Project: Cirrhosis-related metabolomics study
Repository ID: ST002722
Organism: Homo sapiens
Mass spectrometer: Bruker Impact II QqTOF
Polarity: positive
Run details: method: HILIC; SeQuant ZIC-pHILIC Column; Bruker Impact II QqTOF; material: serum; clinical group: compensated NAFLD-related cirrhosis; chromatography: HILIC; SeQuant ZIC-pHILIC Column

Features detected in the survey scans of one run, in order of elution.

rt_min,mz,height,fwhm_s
1.42,676.426,7.5e2,11
1.42,637.249,6.9e2,5
1.45,388.214,1.4e3,12
1.45,113.060,6.7e2,9
1.48,758.392,1.4e3,11
1.48,289.235,9.0e2,13
1.48,786.414,4.9e2,4
1.48,388.251,4.3e2,8
1.49,283.242,8.0e2,8
1.49,301.251,6.0e2,5
1.49,602.411,6.0e2,7
1.51,273.218,7.5e2,10
1.51,166.098,5.4e2,16
1.51,780.529,4.8e2,8
1.54,593.258,2.2e3,5
1.54,130.087,3.8e2,11
1.63,617.130,6.5e2,12
1.64,735.675,1.9e3,12
1.64,943.221,7.6e2,12
1.68,737.178,7.9e2,12
1.72,821.170,1.5e3,15
1.72,823.161,4.9e2,8
1.73,616.131,2.2e3,15
1.78,723.491,1.7e3,9
1.83,628.196,2.1e3,9
1.88,594.506,2.0e3,9
1.93,692.422,2.4e3,32
1.97,813.565,2.5e3,42
1.97,486.847,2.5e3,12
1.97,621.770,2.4e3,12
1.97,655.794,2.4e3,12
1.97,573.074,2.4e3,15
1.97,607.095,2.3e3,12
2.02,618.929,2.5e3,12
2.02,593.415,2.4e3,27
2.02,685.143,2.2e3,18
2.07,665.798,2.5e3,17
2.07,700.153,2.5e3,18
2.07,661.791,2.5e3,12
2.07,617.764,2.5e3,12
2.07,450.317,2.4e3,15
2.07,748.026,2.3e3,45
2.07,887.607,2.2e3,12
2.07,823.059,2.2e3,18
2.07,680.807,2.1e3,15
2.07,465.324,2.0e3,21
2.07,770.042,2.0e3,42
2.07,733.843,2.0e3,15
2.12,690.812,2.5e3,15
2.12,782.541,2.5e3,27
2.12,778.204,2.4e3,12
2.12,652.451,2.3e3,30
2.12,729.171,2.3e3,18
2.12,783.537,2.3e3,30
2.12,812.562,2.2e3,27
2.12,613.424,1.9e3,18
2.17,340.235,2.5e3,21
2.17,860.594,2.5e3,12
2.17,739.177,2.5e3,18
2.17,846.590,2.4e3,33
2.17,715.159,2.3e3,12
2.17,792.057,2.2e3,48
2.22,803.557,2.4e3,36
2.22,799.059,2.0e3,39
2.22,448.292,1.7e3,12
2.27,701.490,2.3e3,57
2.27,417.248,2.3e3,15
2.27,788.299,1.9e3,33
2.27,784.802,1.9e3,27
2.27,755.777,1.8e3,36
2.27,777.042,1.8e3,30
2.27,752.022,1.5e3,15
2.32,97.101,2.4e3,18
2.32,221.153,2.3e3,12
2.32,241.143,1.6e3,18
2.32,774.038,1.6e3,30
2.32,799.312,1.6e3,39
2.32,726.756,1.5e3,24
2.37,406.245,2.3e3,12
2.37,547.219,2.1e3,15
2.37,733.765,1.8e3,24
2.37,707.100,1.6e3,51
2.37,771.342,1.3e3,21
2.37,751.125,1.3e3,136
2.37,450.302,1.3e3,15
2.42,211.132,2.3e3,18
2.42,672.470,2.3e3,39
2.42,716.497,2.2e3,30
2.42,733.316,1.7e3,15
2.42,748.123,1.6e3,24
2.42,716.103,1.5e3,45
2.42,824.827,1.5e3,45
2.42,753.928,1.4e3,65
2.42,401.259,1.3e3,18
2.42,737.762,1.2e3,27
2.47,446.295,2.4e3,15
2.47,489.310,2.1e3,24
2.47,742.123,1.5e3,115
2.47,733.715,1.4e3,51
2.47,742.322,1.4e3,68
